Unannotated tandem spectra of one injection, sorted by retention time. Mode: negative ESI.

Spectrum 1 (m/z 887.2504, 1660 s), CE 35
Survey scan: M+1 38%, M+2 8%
• 285.1073 = 18
• 350.6611 = 27
• 443.2289 = 100
• 455.1769 = 11
• 457.4832 = 36
• 536.9185 = 38
• 661.1275 = 34
• 711.3387 = 17
• 734.0612 = 90
• 748.4036 = 21
• 765.4045 = 25
• 789.1252 = 13
• 826.4738 = 21
• 839.4322 = 33
• 843.6756 = 24
• 869.7474 = 58

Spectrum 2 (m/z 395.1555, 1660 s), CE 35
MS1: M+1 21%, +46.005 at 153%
• 130.9545 = 40
• 148.9330 = 86
• 152.8859 = 11
• 160.9997 = 45
• 178.9038 = 10
• 191.0498 = 35
• 214.9937 = 12
• 221.0718 = 7
• 233.1345 = 68
• 250.9859 = 19
• 263.1306 = 100
• 274.9807 = 16
• 293.1069 = 88
• 295.1631 = 8
• 349.2123 = 64
• 351.1964 = 12
• 365.1619 = 11
• 377.1137 = 41

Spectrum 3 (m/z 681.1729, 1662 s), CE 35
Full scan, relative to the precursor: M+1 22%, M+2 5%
• 309.9131 = 10
• 328.3611 = 15
• 396.2597 = 24
• 431.1053 = 12
• 441.2057 = 16
• 443.1367 = 100
• 477.3230 = 34
• 496.2581 = 16
• 508.4934 = 14
• 516.2490 = 13
• 560.2742 = 11
• 561.2617 = 12
• 581.2092 = 15
• 589.0169 = 29
• 637.2855 = 24
• 646.2833 = 14
• 662.3043 = 16
• 663.4002 = 61

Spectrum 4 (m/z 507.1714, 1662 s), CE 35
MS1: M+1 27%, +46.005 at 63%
• 191.1148 = 4
• 195.1197 = 1
• 233.0918 = 7
• 293.1500 = 98
• 365.0335 = 1
• 387.2755 = 1
• 417.1290 = 1
• 459.1174 = 100
• 461.1510 = 2
• 471.2744 = 23
• 489.1521 = 80

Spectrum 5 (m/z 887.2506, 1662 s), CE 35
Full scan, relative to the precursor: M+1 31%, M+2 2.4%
• 402.9658 = 15
• 442.9432 = 61
• 466.3092 = 34
• 503.0334 = 17
• 511.2300 = 31
• 611.2424 = 13
• 659.0798 = 16
• 672.0770 = 16
• 697.5872 = 27
• 734.3245 = 11
• 735.2401 = 30
• 766.4991 = 10
• 825.3014 = 55
• 843.4048 = 100
• 857.4005 = 61
• 867.8480 = 28
• 869.1603 = 32

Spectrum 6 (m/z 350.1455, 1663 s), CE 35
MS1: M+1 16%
• 112.9237 = 2
• 126.0845 = 2
• 128.0382 = 2
• 142.0417 = 6
• 146.1318 = 1
• 156.1363 = 2
• 170.0468 = 6
• 172.1125 = 4
• 184.1009 = 15
• 188.0126 = 100
• 212.0480 = 2
• 230.1630 = 16
• 242.1469 = 3

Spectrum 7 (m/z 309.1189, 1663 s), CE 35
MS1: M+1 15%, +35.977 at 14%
• 100.9742 = 1
• 146.1638 = 3
• 147.0722 = 2
• 149.1862 = 2
• 160.9160 = 3
• 204.9205 = 2
• 217.2186 = 6
• 218.1627 = 2
• 223.1022 = 1
• 239.0580 = 2
• 244.9646 = 2
• 251.1173 = 5
• 265.2175 = 100
• 267.1057 = 5
• 268.0978 = 3
• 269.0410 = 2
• 293.1880 = 7
• 294.1569 = 3

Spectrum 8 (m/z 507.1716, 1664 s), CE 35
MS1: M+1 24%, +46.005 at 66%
• 149.0123 = 2
• 191.1597 = 3
• 195.1710 = 2
• 232.9999 = 14
• 293.1134 = 96
• 364.8890 = 2
• 411.2727 = 2
• 459.0639 = 100
• 461.2395 = 1
• 471.2522 = 25
• 488.4560 = 2
• 489.1340 = 84

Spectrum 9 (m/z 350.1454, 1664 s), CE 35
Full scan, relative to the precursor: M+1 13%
• 113.0522 = 1
• 126.0697 = 2
• 128.1159 = 1
• 142.0175 = 6
• 146.0345 = 1
• 156.0581 = 1
• 170.0732 = 6
• 172.0772 = 5
• 184.0908 = 16
• 187.0847 = 1
• 188.0817 = 100
• 212.1485 = 2
• 230.2459 = 16
• 242.0901 = 4

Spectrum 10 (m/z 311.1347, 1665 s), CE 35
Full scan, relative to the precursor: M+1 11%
• 135.1400 = 1
• 146.0691 = 3
• 147.0502 = 2
• 149.0945 = 1
• 179.2088 = 3
• 201.1491 = 1
• 217.0780 = 3
• 219.2521 = 2
• 237.0508 = 1
• 239.1381 = 2
• 246.1501 = 1
• 251.2072 = 3
• 265.1257 = 100
• 267.1528 = 4
• 268.1639 = 2
• 269.1993 = 4
• 293.0447 = 5
• 296.0610 = 2

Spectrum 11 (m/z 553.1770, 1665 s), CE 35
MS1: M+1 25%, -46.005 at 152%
• 173.0490 = 10
• 266.1108 = 17
• 295.1622 = 12
• 308.3148 = 15
• 391.2562 = 13
• 437.3970 = 11
• 447.1785 = 13
• 453.0400 = 18
• 456.9622 = 21
• 465.3738 = 37
• 475.5365 = 14
• 507.1042 = 100
• 508.2044 = 17
• 509.2806 = 58
• 517.2818 = 17
• 533.7211 = 13
• 534.3481 = 58
• 535.2563 = 38

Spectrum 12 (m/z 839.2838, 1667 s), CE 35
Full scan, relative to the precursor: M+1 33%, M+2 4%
• 439.2795 = 14
• 494.3925 = 26
• 527.0939 = 47
• 676.0929 = 36
• 719.2017 = 31
• 739.3903 = 23
• 776.9939 = 50
• 795.2067 = 100
• 805.0624 = 53
• 821.4539 = 8

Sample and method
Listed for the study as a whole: Petroselinum crispum, blank sample
MS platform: LTQ-FT (Thermo Fisher Scientific)
Sample: cultivar: Paramount; treatment: greenhouse grown; tissue: shoot
Data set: LC-MS analysis of parsley
Repository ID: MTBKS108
